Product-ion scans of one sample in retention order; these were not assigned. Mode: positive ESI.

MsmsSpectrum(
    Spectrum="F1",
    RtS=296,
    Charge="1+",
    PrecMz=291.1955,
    MZ=[57.0707, 67.0548, 79.0548, 81.0704, 85.0653, 91.0547, 93.0703, 95.0859, 105.0702, 107.0858, 109.0651, 109.1015, 119.0858, 121.1014, 131.0858, 135.0804, 145.1010, 147.0803, 149.0962, 161.0963, 273.1852, 291.1949],
    RelativeIntensity=[38, 54, 45, 100, 41, 37, 62, 46, 48, 53, 38, 43, 66, 50, 50, 71, 58, 54, 44, 41, 63, 58]
)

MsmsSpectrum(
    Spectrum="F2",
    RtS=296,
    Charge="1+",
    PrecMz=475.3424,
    MZ=[95.0859, 107.0858, 109.1015, 119.0857, 121.1013, 133.1011, 135.1167, 159.1168, 161.1323, 173.1324, 177.1271, 187.1480, 191.1431, 201.1274, 205.1588, 215.1426, 219.1378, 220.1414, 233.1539, 237.1480, 421.3105, 439.3195],
    RelativeIntensity=[18, 12, 16, 11, 16, 11, 10, 11, 10, 17, 14, 13, 21, 20, 11, 10, 100, 10, 12, 12, 10, 9]
)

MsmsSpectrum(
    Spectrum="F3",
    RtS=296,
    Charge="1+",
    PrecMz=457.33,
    MZ=[81.0704, 95.0859, 107.0857, 109.1014, 119.0857, 121.1013, 133.1011, 135.1168, 145.1010, 147.1167, 159.1166, 161.1325, 173.1323, 175.1483, 187.1481, 201.1274, 203.1431, 205.1583, 217.1226, 219.1378, 361.2374, 439.3204],
    RelativeIntensity=[26, 56, 43, 47, 42, 56, 48, 36, 30, 36, 38, 29, 33, 36, 36, 34, 100, 28, 32, 52, 76, 26]
)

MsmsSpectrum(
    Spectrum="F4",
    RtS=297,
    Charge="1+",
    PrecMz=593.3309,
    MZ=[106.0393, 109.0261, 149.0571, 161.0574, 175.0729, 189.0888, 193.0836, 203.1045, 229.1200, 243.1362, 245.1152, 257.1511, 259.1317, 261.1101, 261.1460, 293.1367, 303.1570, 311.1613, 327.1943, 329.1725, 395.2194, 429.2276],
    RelativeIntensity=[9, 8, 10, 100, 9, 15, 49, 16, 100, 14, 16, 10, 17, 22, 18, 9, 8, 17, 10, 54, 10, 10]
)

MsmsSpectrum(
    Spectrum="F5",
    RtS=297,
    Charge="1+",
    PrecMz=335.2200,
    MZ=[81.0704, 93.0703, 95.0862, 99.0445, 105.0702, 107.0860, 109.1014, 119.0854, 121.1016, 123.0808, 131.0854, 133.1010, 135.0799, 135.1170, 145.1008, 159.1168, 161.1326, 163.1117, 173.1320, 175.1116, 294.2428, 335.2195],
    RelativeIntensity=[19, 12, 13, 5, 5, 18, 14, 6, 17, 5, 6, 13, 6, 7, 5, 12, 15, 13, 5, 4, 7, 100]
)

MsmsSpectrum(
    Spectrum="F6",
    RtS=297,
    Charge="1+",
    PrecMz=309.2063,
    MZ=[67.0550, 69.0705, 71.0862, 81.0704, 83.0861, 85.0653, 93.0703, 95.0496, 95.0861, 99.0808, 107.0859, 109.0655, 109.1015, 111.0807, 119.0854, 123.0806, 151.1117, 175.1116, 179.1068, 193.1225, 245.1895, 291.1961],
    RelativeIntensity=[23, 20, 83, 44, 24, 19, 31, 24, 41, 100, 31, 18, 21, 19, 20, 32, 43, 20, 35, 38, 26, 20]
)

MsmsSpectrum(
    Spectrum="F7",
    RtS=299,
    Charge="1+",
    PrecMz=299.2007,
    MZ=[67.0549, 81.0704, 95.0496, 95.0859, 105.0702, 107.0858, 109.0650, 109.1015, 119.0858, 121.0649, 121.1013, 122.0729, 123.1169, 133.1012, 135.0805, 145.1011, 147.0805, 148.0884, 149.0962, 157.1010, 161.0961, 299.2006],
    RelativeIntensity=[30, 12, 70, 13, 13, 21, 19, 14, 16, 11, 16, 38, 19, 13, 24, 12, 17, 26, 15, 11, 16, 100]
)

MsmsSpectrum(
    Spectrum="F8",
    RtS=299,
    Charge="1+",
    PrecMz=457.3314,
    MZ=[81.0704, 95.0860, 107.0859, 109.1016, 119.0858, 121.1014, 123.1172, 133.1012, 135.1171, 145.1013, 147.1171, 159.1170, 161.1327, 173.1325, 175.1482, 187.1483, 189.1638, 201.1275, 203.1432, 219.1382, 233.1534, 361.2374],
    RelativeIntensity=[31, 55, 45, 57, 59, 51, 30, 55, 41, 28, 38, 36, 29, 44, 40, 55, 37, 68, 30, 61, 30, 100]
)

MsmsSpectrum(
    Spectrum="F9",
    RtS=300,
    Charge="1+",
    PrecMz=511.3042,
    MZ=[205.0836, 206.0870, 511.3020],
    RelativeIntensity=[100, 7, 50]
)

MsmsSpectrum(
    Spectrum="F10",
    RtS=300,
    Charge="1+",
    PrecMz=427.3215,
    MZ=[95.0860, 107.0858, 109.1015, 119.0859, 121.1013, 123.1171, 133.1013, 135.1170, 145.1014, 147.1170, 161.1326, 173.1325, 175.1484, 177.1275, 187.1482, 189.1275, 191.1433, 203.1432, 397.2735, 409.3123, 412.2976, 427.3212],
    RelativeIntensity=[3, 2, 3, 3, 3, 2, 3, 2, 2, 2, 3, 2, 2, 2, 2, 16, 2, 6, 7, 2, 4, 100]
)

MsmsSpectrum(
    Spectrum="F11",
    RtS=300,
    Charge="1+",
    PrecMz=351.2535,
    MZ=[67.0549, 79.0548, 81.0704, 91.0547, 93.0704, 95.0860, 105.0701, 107.0859, 109.1015, 119.0858, 121.1013, 133.1013, 135.1170, 145.1012, 147.1170, 149.1324, 159.1168, 161.1326, 171.1169, 185.1323, 241.1949, 259.2057],
    RelativeIntensity=[41, 40, 55, 29, 80, 49, 43, 53, 26, 67, 50, 76, 61, 39, 71, 34, 32, 58, 27, 23, 23, 100]
)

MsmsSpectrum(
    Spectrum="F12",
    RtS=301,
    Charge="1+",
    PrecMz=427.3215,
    MZ=[95.0862, 109.1018, 119.0861, 121.1015, 123.1174, 133.1014, 135.1171, 147.1171, 161.1329, 163.1120, 173.1331, 175.1485, 177.1280, 189.1278, 190.1312, 191.1442, 203.1435, 397.2748, 398.2778, 412.2978, 413.3011, 427.3218],
    RelativeIntensity=[3, 4, 3, 4, 2, 4, 2, 2, 4, 2, 3, 2, 3, 21, 5, 3, 8, 8, 5, 3, 3, 100]
)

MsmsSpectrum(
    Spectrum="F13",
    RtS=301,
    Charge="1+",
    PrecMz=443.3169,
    MZ=[81.0705, 95.0862, 107.0859, 109.1016, 119.0860, 121.1017, 123.1174, 133.1015, 135.1174, 147.1170, 151.1120, 159.1170, 161.1329, 173.1330, 177.1279, 187.1483, 189.1640, 191.1435, 193.1228, 203.1434, 205.1593, 443.3154],
    RelativeIntensity=[48, 78, 58, 60, 51, 84, 43, 94, 55, 57, 72, 51, 47, 63, 44, 55, 48, 51, 100, 70, 94, 94]
)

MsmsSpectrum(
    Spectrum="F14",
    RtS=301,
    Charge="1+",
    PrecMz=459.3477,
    MZ=[63.9247, 81.0706, 95.0863, 107.0860, 109.1018, 119.0860, 121.1016, 133.1015, 135.1173, 147.1173, 159.1172, 161.1326, 173.1330, 175.1490, 183.1174, 185.1329, 187.1487, 189.1644, 199.1488, 203.1434, 205.1589, 217.1587],
    RelativeIntensity=[62, 45, 93, 66, 79, 59, 76, 61, 48, 44, 46, 47, 72, 53, 56, 100, 80, 59, 89, 55, 84, 46]
)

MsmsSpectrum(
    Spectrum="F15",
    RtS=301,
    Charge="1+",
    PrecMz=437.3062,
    MZ=[95.0862, 107.0861, 109.1018, 119.0860, 121.1016, 133.1015, 135.1172, 145.1016, 147.1173, 159.1170, 161.1326, 173.1333, 187.1488, 201.1280, 215.1439, 217.1230, 227.1435, 241.1591, 253.1585, 255.1747, 419.2957, 437.3051],
    RelativeIntensity=[37, 28, 45, 27, 35, 32, 25, 19, 24, 29, 26, 24, 23, 72, 21, 33, 39, 32, 20, 25, 30, 100]
)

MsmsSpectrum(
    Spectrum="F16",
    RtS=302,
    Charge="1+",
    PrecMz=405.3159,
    MZ=[81.0703, 95.0860, 107.0858, 109.1015, 119.0858, 121.1014, 133.1014, 145.1012, 157.1018, 159.1169, 171.1166, 177.1637, 183.1169, 185.1326, 187.1483, 189.1635, 199.1482, 201.1638, 205.1588, 212.1184, 213.1639, 405.3159],
    RelativeIntensity=[11, 20, 18, 17, 15, 14, 13, 27, 13, 17, 31, 16, 35, 86, 78, 11, 100, 39, 11, 11, 11, 13]
)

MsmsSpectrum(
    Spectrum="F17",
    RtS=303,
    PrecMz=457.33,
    MZ=[81.0705, 95.0859, 107.0859, 109.1015, 119.0858, 121.1015, 133.1012, 135.1169, 145.1011, 147.1170, 159.1169, 161.1328, 173.1326, 175.1485, 177.1277, 187.1483, 191.1430, 201.1276, 203.1432, 205.1586, 219.1381, 457.3341],
    RelativeIntensity=[48, 86, 72, 64, 69, 81, 58, 48, 52, 50, 65, 49, 47, 43, 53, 51, 54, 49, 100, 44, 76, 53]
)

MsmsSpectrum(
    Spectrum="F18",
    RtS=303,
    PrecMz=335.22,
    MZ=[67.0548, 69.0705, 81.0703, 93.0703, 95.0858, 105.0703, 107.0859, 109.0651, 109.1017, 111.0811, 119.0858, 121.1012, 131.0856, 133.1015, 137.0597, 143.0862, 145.1016, 147.1173, 159.1166, 161.1325, 163.1115, 335.2195],
    RelativeIntensity=[9, 11, 24, 9, 9, 7, 19, 9, 9, 6, 11, 11, 7, 9, 6, 7, 8, 7, 10, 6, 8, 100]
)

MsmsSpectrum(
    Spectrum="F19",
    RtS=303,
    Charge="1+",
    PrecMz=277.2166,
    MZ=[55.0550, 57.0707, 67.0549, 69.0705, 79.0548, 81.0704, 83.0861, 91.0546, 93.0704, 95.0860, 105.0702, 107.0859, 109.1015, 111.0807, 119.0858, 121.1014, 133.1014, 135.1169, 147.1169, 149.1327, 161.1325, 277.2160],
    RelativeIntensity=[23, 13, 41, 26, 50, 60, 17, 17, 100, 44, 24, 66, 24, 13, 24, 57, 27, 58, 21, 26, 15, 39]
)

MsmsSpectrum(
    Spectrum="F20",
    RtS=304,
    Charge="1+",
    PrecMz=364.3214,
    MZ=[88.0761, 91.0546, 92.0580, 102.0916, 118.0864, 242.2477, 254.2476, 256.2633, 257.2664, 272.2583, 273.2618, 364.3209],
    RelativeIntensity=[9, 100, 4, 6, 6, 13, 3, 55, 6, 36, 4, 29]
)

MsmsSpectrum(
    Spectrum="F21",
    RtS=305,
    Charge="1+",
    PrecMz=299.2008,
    MZ=[67.0549, 93.0705, 95.0497, 95.0861, 107.0861, 109.0653, 109.1016, 119.0860, 121.1016, 123.1171, 133.1016, 135.0809, 145.1014, 147.0809, 149.0964, 157.1014, 159.1172, 161.0963, 171.1175, 189.1276, 203.1432, 299.2011],
    RelativeIntensity=[51, 28, 100, 43, 55, 74, 35, 37, 37, 31, 35, 59, 26, 30, 30, 31, 29, 43, 26, 34, 27, 93]
)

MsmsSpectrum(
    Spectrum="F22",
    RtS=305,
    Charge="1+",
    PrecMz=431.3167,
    MZ=[95.0861, 107.0860, 109.1017, 119.0860, 121.1016, 123.0808, 133.1013, 135.1173, 161.1327, 163.1485, 173.1329, 177.1275, 179.1433, 187.1484, 191.1435, 205.1590, 221.1537, 241.1954, 377.2845, 395.2955, 413.3051, 431.3188],
    RelativeIntensity=[46, 29, 32, 35, 36, 28, 33, 32, 66, 43, 41, 38, 100, 41, 61, 45, 43, 30, 31, 100, 78, 71]
)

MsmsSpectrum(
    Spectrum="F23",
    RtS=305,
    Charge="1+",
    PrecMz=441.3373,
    MZ=[63.9197, 95.0859, 107.0859, 109.1013, 119.0857, 121.1013, 133.1014, 135.1171, 145.1010, 147.1168, 159.1168, 161.1324, 173.1324, 175.1482, 187.1482, 189.1273, 189.1639, 201.1635, 203.1434, 215.1795, 217.1587, 218.1621],
    RelativeIntensity=[9, 16, 13, 14, 24, 15, 17, 9, 14, 13, 19, 12, 15, 11, 16, 10, 11, 10, 15, 28, 100, 9]
)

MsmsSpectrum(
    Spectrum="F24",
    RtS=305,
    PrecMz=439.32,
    MZ=[81.0704, 95.0859, 107.0858, 109.1015, 119.0857, 121.1014, 133.1012, 135.1168, 145.1012, 147.1169, 159.1169, 161.1326, 173.1325, 175.1482, 177.1637, 187.1481, 189.1636, 201.1275, 205.1588, 215.1432, 233.1537, 421.3158],
    RelativeIntensity=[23, 42, 40, 29, 44, 40, 33, 25, 33, 23, 31, 28, 28, 34, 25, 100, 36, 28, 37, 48, 54, 28]
)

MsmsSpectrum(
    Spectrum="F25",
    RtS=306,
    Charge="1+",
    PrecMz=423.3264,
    MZ=[95.0859, 107.0860, 109.1014, 119.0858, 121.1013, 133.1013, 135.1168, 145.1013, 147.1169, 159.1169, 161.1327, 173.1326, 175.1483, 185.1323, 187.1482, 189.1277, 199.1482, 201.1638, 203.1431, 215.1796, 217.1588, 423.3294],
    RelativeIntensity=[16, 15, 14, 21, 14, 16, 11, 16, 13, 22, 14, 13, 11, 14, 20, 12, 13, 13, 20, 26, 100, 11]
)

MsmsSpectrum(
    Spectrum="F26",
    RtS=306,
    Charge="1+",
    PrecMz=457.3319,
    MZ=[95.0860, 107.0858, 109.1015, 119.0858, 121.1013, 133.1013, 135.1170, 145.1011, 147.1170, 153.0909, 159.1170, 161.1323, 173.1327, 175.1481, 187.1482, 189.1638, 201.1637, 205.1590, 215.1433, 219.1385, 233.1539, 421.3110],
    RelativeIntensity=[41, 34, 46, 53, 45, 45, 29, 40, 30, 28, 48, 43, 36, 40, 92, 59, 48, 53, 34, 36, 100, 31]
)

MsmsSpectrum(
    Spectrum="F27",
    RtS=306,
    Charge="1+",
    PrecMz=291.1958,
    MZ=[63.8899, 67.0549, 71.0861, 79.0548, 81.0704, 93.0702, 95.0497, 95.0859, 99.0808, 105.0701, 107.0494, 107.0858, 109.0651, 119.0857, 131.0856, 133.1012, 135.0804, 145.1010, 147.0806, 149.0962, 273.1848, 291.1955],
    RelativeIntensity=[36, 27, 29, 27, 43, 31, 26, 31, 24, 24, 25, 27, 30, 38, 27, 25, 51, 26, 24, 27, 30, 100]
)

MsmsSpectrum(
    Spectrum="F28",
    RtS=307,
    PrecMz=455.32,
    MZ=[81.0705, 95.0860, 107.0859, 109.1017, 119.0858, 121.1015, 133.1013, 135.0805, 135.1170, 145.1010, 147.1171, 159.1171, 161.1329, 173.1327, 175.1483, 187.1485, 189.1277, 189.1641, 201.1640, 203.1435, 217.1225, 455.3174],
    RelativeIntensity=[56, 100, 78, 82, 80, 98, 92, 53, 60, 53, 68, 78, 49, 68, 55, 76, 47, 63, 56, 70, 58, 49]
)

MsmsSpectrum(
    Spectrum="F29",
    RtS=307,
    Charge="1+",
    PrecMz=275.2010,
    MZ=[55.0550, 67.0549, 69.0705, 79.0549, 81.0705, 83.0497, 91.0547, 93.0703, 95.0860, 105.0703, 107.0859, 109.0652, 119.0858, 121.0651, 121.1015, 131.0857, 133.1013, 145.1013, 147.1170, 159.1170, 257.1903, 275.2007],
    RelativeIntensity=[20, 25, 24, 18, 40, 21, 28, 38, 36, 53, 37, 24, 45, 21, 21, 32, 58, 30, 57, 27, 18, 100]
)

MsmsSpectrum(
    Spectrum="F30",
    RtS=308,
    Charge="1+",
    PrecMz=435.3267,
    MZ=[95.0859, 109.1015, 119.0858, 121.1015, 133.1013, 145.1013, 147.1169, 157.1012, 159.1168, 161.1326, 171.1168, 173.1328, 175.1483, 187.1483, 189.1638, 199.1483, 201.1639, 203.1796, 213.1640, 215.1796, 389.3207, 435.3268],
    RelativeIntensity=[22, 19, 44, 17, 30, 29, 22, 29, 39, 18, 28, 19, 34, 29, 46, 100, 87, 32, 36, 17, 25, 32]
)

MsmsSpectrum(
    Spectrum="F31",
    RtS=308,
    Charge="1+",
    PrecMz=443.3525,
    MZ=[81.0705, 93.0705, 95.0860, 107.0860, 109.1015, 119.0858, 121.1014, 123.1171, 133.1012, 135.1171, 145.1012, 147.1170, 149.1326, 151.1118, 161.1324, 163.1482, 173.1325, 175.1485, 177.1638, 187.1481, 189.1638, 205.1596],
    RelativeIntensity=[26, 23, 53, 42, 33, 23, 47, 21, 31, 25, 18, 23, 100, 29, 22, 66, 21, 32, 56, 35, 40, 17]
)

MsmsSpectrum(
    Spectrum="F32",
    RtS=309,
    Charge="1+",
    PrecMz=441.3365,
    MZ=[95.0860, 107.0860, 109.1016, 119.0859, 121.1015, 133.1014, 135.1167, 145.1013, 147.1169, 159.1171, 161.1330, 175.1484, 177.1641, 187.1482, 189.1641, 191.1429, 201.1640, 203.1434, 205.1588, 217.1590, 423.3265, 424.3302],
    RelativeIntensity=[29, 26, 22, 23, 33, 25, 19, 19, 15, 26, 15, 28, 18, 17, 18, 14, 29, 100, 81, 46, 57, 14]
)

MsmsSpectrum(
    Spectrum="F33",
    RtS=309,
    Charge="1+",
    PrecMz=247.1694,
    MZ=[81.0704, 93.0703, 95.0860, 105.0703, 107.0859, 119.0858, 121.1016, 123.0809, 131.0857, 133.1014, 145.1014, 147.1171, 149.0961, 159.0810, 159.1170, 161.0963, 163.1119, 173.1325, 187.1120, 201.1640, 229.1591, 247.1695],
    RelativeIntensity=[12, 13, 21, 19, 14, 19, 16, 12, 14, 24, 40, 31, 14, 13, 54, 100, 47, 15, 12, 48, 29, 62]
)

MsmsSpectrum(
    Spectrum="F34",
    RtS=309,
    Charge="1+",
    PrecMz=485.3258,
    MZ=[95.0859, 107.0857, 109.1014, 119.0856, 121.1012, 133.1012, 147.1164, 161.1323, 173.1323, 175.1481, 185.1326, 187.1481, 189.1637, 201.1274, 203.1429, 233.1533, 235.1691, 241.1952, 249.1480, 421.3097, 467.3194, 485.3298],
    RelativeIntensity=[27, 21, 15, 29, 21, 24, 16, 15, 17, 22, 16, 24, 100, 19, 21, 31, 18, 19, 19, 16, 17, 26]
)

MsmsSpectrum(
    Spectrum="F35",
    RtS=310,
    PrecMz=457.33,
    MZ=[81.0704, 95.0860, 107.0858, 109.1015, 119.0856, 121.1014, 123.1169, 133.1012, 135.1171, 145.1012, 147.1168, 159.1170, 161.1327, 173.1325, 187.1481, 189.1634, 203.1432, 215.1792, 219.1384, 233.1536, 439.3199, 457.3352],
    RelativeIntensity=[27, 56, 38, 47, 38, 52, 28, 54, 27, 36, 33, 37, 27, 28, 38, 28, 41, 30, 46, 100, 43, 28]
)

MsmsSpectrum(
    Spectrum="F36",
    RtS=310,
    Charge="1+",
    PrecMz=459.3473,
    MZ=[95.0858, 107.0857, 109.1014, 119.0857, 121.1013, 133.1011, 137.0960, 159.1168, 175.1481, 185.1324, 189.1633, 199.1480, 203.1428, 204.1463, 205.1583, 217.1586, 405.3154, 423.3255, 424.3289, 441.3359, 442.3400, 459.3464],
    RelativeIntensity=[41, 12, 24, 10, 11, 13, 11, 13, 10, 12, 13, 11, 100, 11, 12, 28, 10, 47, 10, 75, 16, 16]
)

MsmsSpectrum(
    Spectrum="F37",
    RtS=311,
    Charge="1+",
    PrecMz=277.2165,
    MZ=[55.0550, 63.9290, 67.0549, 69.0706, 79.0548, 81.0704, 83.0861, 91.0547, 93.0704, 95.0860, 105.0704, 107.0859, 109.1015, 119.0859, 121.1015, 133.1014, 135.1170, 147.1169, 149.1326, 161.1327, 163.1481, 277.2167],
    RelativeIntensity=[18, 14, 34, 27, 50, 53, 17, 15, 100, 44, 19, 71, 23, 19, 69, 24, 93, 16, 44, 12, 11, 32]
)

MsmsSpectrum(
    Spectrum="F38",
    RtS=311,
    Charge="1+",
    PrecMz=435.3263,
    MZ=[95.0860, 107.0858, 109.1015, 119.0859, 121.1015, 133.1013, 145.1013, 147.1171, 157.1016, 159.1171, 161.1324, 171.1169, 173.1326, 175.1483, 187.1480, 189.1638, 199.1482, 201.1640, 203.1796, 213.1638, 389.3210, 435.3296],
    RelativeIntensity=[32, 30, 31, 48, 33, 48, 39, 28, 31, 49, 28, 30, 39, 42, 32, 55, 100, 91, 32, 39, 36, 46]
)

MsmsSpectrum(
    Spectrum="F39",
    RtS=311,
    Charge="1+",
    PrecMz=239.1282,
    MZ=[127.0756, 133.1014, 161.0962, 165.0912, 175.1120, 178.0990, 179.1068, 189.0912, 190.0981, 193.1225, 194.1258, 203.1068, 206.0940, 221.1174, 222.1208, 239.1279],
    RelativeIntensity=[4, 3, 8, 23, 4, 4, 4, 23, 6, 32, 3, 3, 10, 100, 12, 46]
)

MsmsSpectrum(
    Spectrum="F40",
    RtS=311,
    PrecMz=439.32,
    MZ=[81.0705, 95.0860, 107.0860, 109.1016, 119.0859, 121.1015, 133.1014, 145.1013, 147.1172, 159.1170, 161.1326, 173.1326, 175.1483, 187.1482, 201.1278, 201.1636, 203.1431, 205.1585, 215.1437, 233.1537, 421.3165, 439.3210],
    RelativeIntensity=[37, 100, 63, 66, 60, 61, 55, 38, 43, 48, 38, 51, 31, 58, 84, 34, 74, 40, 47, 50, 31, 67]
)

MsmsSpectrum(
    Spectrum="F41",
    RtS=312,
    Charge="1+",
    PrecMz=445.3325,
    MZ=[81.0705, 95.0861, 97.1018, 105.0702, 107.0861, 109.1016, 119.0859, 121.1016, 123.1173, 133.1015, 135.1170, 147.1172, 149.1328, 161.1328, 163.1487, 175.1485, 177.1276, 177.1640, 189.1642, 193.1591, 201.1640, 205.1591],
    RelativeIntensity=[60, 99, 62, 42, 71, 84, 52, 100, 41, 54, 48, 44, 38, 38, 43, 77, 33, 41, 33, 52, 48, 48]
)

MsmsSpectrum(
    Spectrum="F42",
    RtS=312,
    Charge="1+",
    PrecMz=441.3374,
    MZ=[81.0705, 95.0861, 105.0704, 107.0862, 109.1017, 119.0859, 121.1015, 123.1172, 133.1015, 135.1171, 145.1013, 147.1171, 159.1170, 161.1330, 173.1331, 175.1485, 187.1485, 189.1641, 203.1435, 205.1590, 217.1588, 423.3278],
    RelativeIntensity=[42, 89, 43, 54, 68, 66, 81, 41, 74, 50, 41, 47, 50, 45, 56, 50, 100, 57, 85, 46, 41, 41]
)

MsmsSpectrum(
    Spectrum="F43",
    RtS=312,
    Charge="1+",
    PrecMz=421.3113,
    MZ=[95.0861, 107.0863, 109.1018, 119.0860, 121.1014, 133.1017, 135.1167, 145.1015, 159.1172, 171.1169, 173.1328, 181.1016, 183.1174, 185.1331, 187.1485, 195.1177, 197.1326, 201.1278, 215.1439, 225.1644, 251.1793, 421.3097],
    RelativeIntensity=[51, 50, 54, 47, 40, 40, 35, 32, 66, 31, 40, 96, 97, 42, 48, 36, 44, 100, 44, 31, 38, 43]
)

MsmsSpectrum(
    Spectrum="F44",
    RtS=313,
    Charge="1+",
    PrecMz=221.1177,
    MZ=[105.0704, 119.0859, 133.1015, 137.0963, 143.0858, 147.0807, 151.1120, 161.0963, 163.0753, 165.0912, 175.1120, 177.0914, 178.0991, 179.1069, 189.0913, 190.0986, 191.0704, 193.1226, 194.1263, 203.1070, 206.0941, 221.1175],
    RelativeIntensity=[7, 10, 16, 4, 8, 12, 6, 44, 4, 16, 8, 5, 27, 38, 33, 11, 5, 58, 5, 22, 31, 100]
)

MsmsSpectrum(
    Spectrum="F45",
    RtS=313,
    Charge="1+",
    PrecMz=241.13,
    MZ=[148.0840, 161.0964, 162.0997, 166.0947, 178.0965, 179.1038, 180.1103, 181.1126, 190.0947, 191.1008, 193.1228, 194.1260, 195.1285, 204.1104, 207.0974, 221.1176, 222.1210, 223.1233, 241.1339],
    RelativeIntensity=[3, 4, 17, 3, 4, 11, 21, 4, 17, 5, 4, 27, 5, 11, 11, 4, 100, 26, 5]
)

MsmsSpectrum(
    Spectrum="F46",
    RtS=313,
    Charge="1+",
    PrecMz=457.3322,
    MZ=[81.0704, 95.0860, 107.0858, 109.1015, 119.0858, 121.1014, 123.1170, 133.1013, 135.1168, 145.1011, 147.1168, 159.1170, 161.1323, 171.1166, 173.1325, 175.1481, 187.1481, 201.1632, 203.1426, 205.1590, 215.1428, 253.1949],
    RelativeIntensity=[40, 85, 77, 71, 94, 88, 43, 74, 55, 76, 55, 100, 56, 39, 67, 50, 88, 40, 38, 49, 34, 38]
)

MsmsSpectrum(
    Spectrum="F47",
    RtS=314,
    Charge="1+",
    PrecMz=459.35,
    MZ=[95.0860, 107.0858, 109.1014, 119.0858, 121.1012, 123.1169, 133.1011, 135.1167, 145.1012, 147.1171, 159.1170, 161.1329, 173.1326, 175.1482, 185.1328, 187.1481, 189.1638, 203.1431, 205.1594, 217.1588, 423.3265, 441.3372],
    RelativeIntensity=[76, 42, 59, 44, 42, 26, 48, 33, 37, 26, 65, 25, 31, 33, 28, 32, 40, 100, 31, 44, 45, 64]
)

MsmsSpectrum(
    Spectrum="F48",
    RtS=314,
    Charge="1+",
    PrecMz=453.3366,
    MZ=[81.0704, 95.0860, 107.0860, 109.1014, 119.0858, 121.1012, 133.1012, 135.1170, 145.1011, 147.1168, 159.1170, 161.1326, 173.1327, 175.1121, 175.1483, 177.1642, 187.1482, 189.1638, 199.1481, 201.1639, 203.1793, 205.1586],
    RelativeIntensity=[43, 84, 62, 78, 75, 76, 73, 44, 65, 58, 66, 46, 55, 38, 57, 43, 76, 100, 53, 92, 55, 48]
)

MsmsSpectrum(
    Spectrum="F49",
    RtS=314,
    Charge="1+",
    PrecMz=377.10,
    MZ=[93.0703, 193.1222, 221.1171, 239.1275, 243.0168, 253.0001, 261.0268, 271.0110, 272.0142, 283.0478, 284.0438, 289.0217, 293.0315, 294.0504, 295.0477, 295.0841, 296.0462, 308.0293, 311.0436, 312.0465, 313.0575, 313.0954],
    RelativeIntensity=[5, 4, 12, 6, 15, 7, 35, 100, 8, 22, 6, 19, 19, 6, 18, 6, 6, 6, 46, 4, 32, 11]
)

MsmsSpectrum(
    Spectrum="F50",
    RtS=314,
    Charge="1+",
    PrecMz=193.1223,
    MZ=[59.0499, 91.0547, 105.0703, 119.0858, 123.0807, 133.1014, 135.0807, 137.0965, 143.0857, 149.0629, 150.1038, 151.0755, 151.1118, 152.0832, 160.0886, 161.0721, 161.0962, 165.0912, 165.1276, 175.1119, 178.0990, 193.1225],
    RelativeIntensity=[6, 5, 19, 17, 5, 47, 7, 4, 6, 12, 5, 6, 15, 6, 5, 4, 50, 25, 10, 16, 8, 100]
)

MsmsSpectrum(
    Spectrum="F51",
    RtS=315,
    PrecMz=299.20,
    MZ=[67.0550, 81.0705, 93.0705, 95.0497, 95.0860, 105.0702, 107.0860, 109.0652, 109.1016, 119.0859, 121.1015, 123.1171, 133.0649, 133.1014, 135.0806, 145.1013, 147.0804, 148.0884, 149.0964, 161.0964, 189.1275, 299.2006],
    RelativeIntensity=[47, 17, 13, 100, 16, 12, 34, 13, 12, 15, 15, 14, 14, 15, 21, 10, 18, 43, 14, 18, 11, 24]
)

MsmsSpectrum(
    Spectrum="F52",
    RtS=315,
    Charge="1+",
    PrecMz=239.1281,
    MZ=[147.0803, 161.0960, 175.1116, 177.0906, 178.0986, 179.1065, 189.0909, 190.0985, 193.1222, 203.1065, 206.0936, 221.1171, 222.1206, 239.1277],
    RelativeIntensity=[4, 16, 4, 4, 10, 25, 17, 4, 25, 10, 10, 100, 10, 15]
)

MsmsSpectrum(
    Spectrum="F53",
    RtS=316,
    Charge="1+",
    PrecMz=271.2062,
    MZ=[67.0549, 69.0705, 81.0705, 93.0704, 95.0496, 95.0859, 105.0702, 107.0860, 109.0651, 109.1015, 119.0857, 121.1015, 123.1170, 133.1013, 135.1167, 145.1013, 147.1171, 159.1166, 161.0961, 175.1119, 175.1475, 271.2058],
    RelativeIntensity=[35, 16, 45, 16, 100, 24, 20, 22, 13, 23, 32, 63, 88, 22, 13, 17, 22, 14, 20, 63, 13, 57]
)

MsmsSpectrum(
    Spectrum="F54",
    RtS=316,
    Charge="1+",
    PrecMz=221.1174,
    MZ=[105.0704, 119.0858, 133.1013, 143.0857, 147.0805, 151.1119, 161.0962, 162.0999, 165.0910, 175.1121, 177.0910, 178.0991, 179.1068, 180.1107, 189.0911, 190.0987, 191.0706, 193.1225, 194.1260, 203.1069, 206.0941, 221.1175],
    RelativeIntensity=[5, 8, 12, 6, 13, 7, 43, 4, 6, 8, 6, 27, 35, 4, 26, 10, 5, 53, 5, 23, 29, 100]
)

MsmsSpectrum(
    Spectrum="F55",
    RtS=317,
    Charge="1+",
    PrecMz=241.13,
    MZ=[148.0839, 161.0964, 162.0997, 178.0969, 179.1035, 180.1103, 181.1130, 190.0947, 191.1010, 193.1227, 194.1260, 195.1287, 204.1104, 207.0975, 221.1177, 222.1209, 223.1233, 241.1336],
    RelativeIntensity=[4, 5, 16, 4, 11, 22, 4, 15, 5, 4, 26, 4, 11, 10, 4, 100, 24, 4]
)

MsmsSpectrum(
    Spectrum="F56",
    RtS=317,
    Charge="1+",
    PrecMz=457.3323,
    MZ=[81.0705, 95.0860, 107.0859, 109.1016, 119.0859, 121.1017, 123.1172, 133.1015, 135.1171, 145.1014, 147.1171, 149.1329, 159.1171, 161.1331, 173.1327, 175.1484, 187.1485, 189.1639, 201.1642, 203.1432, 205.1589, 219.1381],
    RelativeIntensity=[43, 100, 77, 90, 67, 78, 37, 78, 58, 42, 58, 35, 64, 46, 61, 47, 55, 41, 36, 43, 54, 48]
)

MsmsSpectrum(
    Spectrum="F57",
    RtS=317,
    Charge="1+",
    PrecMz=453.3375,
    MZ=[95.0862, 107.0861, 109.1018, 119.0859, 121.1017, 133.1016, 135.1172, 147.1172, 149.1327, 159.1172, 161.1328, 163.1483, 173.1330, 175.1486, 187.1486, 189.1642, 199.1488, 201.1641, 227.1799, 279.2106, 389.3215, 407.3357],
    RelativeIntensity=[66, 54, 46, 52, 52, 61, 51, 51, 44, 43, 68, 65, 70, 91, 70, 97, 100, 70, 37, 41, 42, 44]
)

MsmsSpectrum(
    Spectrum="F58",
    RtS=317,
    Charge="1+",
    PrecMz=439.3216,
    MZ=[81.0706, 95.0861, 107.0861, 109.1017, 119.0860, 121.1016, 123.1172, 133.1015, 135.1171, 145.1014, 147.1169, 149.1328, 151.0757, 159.1172, 161.1328, 173.1327, 187.1486, 201.1278, 201.1643, 203.1432, 215.1438, 439.3235],
    RelativeIntensity=[37, 80, 55, 70, 58, 67, 40, 48, 48, 38, 49, 33, 37, 57, 35, 50, 57, 100, 38, 52, 37, 53]
)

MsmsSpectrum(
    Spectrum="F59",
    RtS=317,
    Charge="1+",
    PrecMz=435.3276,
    MZ=[95.0861, 107.0861, 109.1017, 119.0860, 121.1016, 133.1016, 135.1172, 145.1013, 147.1172, 159.1174, 161.1329, 173.1330, 175.1486, 185.1327, 187.1486, 189.1640, 199.1487, 201.1642, 213.1646, 227.1802, 389.3213, 435.3285],
    RelativeIntensity=[25, 20, 18, 25, 21, 56, 18, 18, 63, 22, 43, 36, 28, 18, 20, 25, 100, 34, 25, 19, 36, 44]
)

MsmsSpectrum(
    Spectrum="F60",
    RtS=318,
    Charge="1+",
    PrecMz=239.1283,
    MZ=[133.1017, 147.0806, 161.0962, 177.0907, 178.0987, 179.1067, 189.0912, 190.0983, 193.1225, 203.1070, 206.0939, 221.1174, 222.1207, 239.1278],
    RelativeIntensity=[3, 4, 16, 3, 9, 21, 16, 4, 25, 10, 9, 100, 9, 16]
)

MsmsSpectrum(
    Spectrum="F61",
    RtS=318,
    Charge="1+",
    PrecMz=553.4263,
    MZ=[67.0549, 69.0705, 81.0705, 83.0862, 93.0704, 95.0860, 105.0703, 107.0859, 109.1015, 119.0859, 121.1015, 131.0859, 133.1014, 145.1013, 147.1168, 157.1014, 159.1169, 171.1167, 173.1325, 185.1326, 199.1483, 553.4263],
    RelativeIntensity=[64, 53, 99, 42, 52, 100, 43, 55, 65, 59, 44, 45, 58, 80, 44, 60, 61, 63, 47, 58, 46, 44]
)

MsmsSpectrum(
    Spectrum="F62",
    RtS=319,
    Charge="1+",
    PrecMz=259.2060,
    MZ=[81.0704, 91.0547, 93.0703, 95.0860, 105.0702, 117.0702, 119.0857, 129.0702, 131.0856, 133.1012, 143.0856, 145.1012, 147.1168, 157.1013, 159.1169, 161.1322, 171.1169, 173.1325, 185.1325, 199.1482, 241.1952, 259.2055],
    RelativeIntensity=[16, 16, 13, 14, 42, 39, 44, 18, 41, 59, 25, 41, 34, 19, 100, 15, 35, 65, 41, 29, 23, 45]
)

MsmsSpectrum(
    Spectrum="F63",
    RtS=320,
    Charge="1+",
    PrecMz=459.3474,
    MZ=[95.0860, 107.0860, 109.1016, 119.0859, 121.1015, 123.1171, 133.1015, 135.1169, 139.1118, 145.1014, 147.1170, 159.1170, 165.1277, 167.1069, 187.1482, 189.1643, 191.1431, 201.1643, 203.1434, 205.1587, 217.1591, 441.3376],
    RelativeIntensity=[44, 22, 34, 32, 41, 33, 33, 22, 32, 24, 23, 28, 31, 25, 27, 27, 31, 26, 100, 24, 60, 24]
)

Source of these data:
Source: Euphorbiaceae
Mass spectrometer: Q-Exactive Plus
Preparation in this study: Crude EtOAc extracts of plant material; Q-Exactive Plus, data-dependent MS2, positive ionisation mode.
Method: Q-Exactive Plus, ddMS2, positive mode
Extract: ethyl acetate
Setting: New Caledonia
Material: plant crude extract
Data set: New Caledonian Euphorbiaceae part1
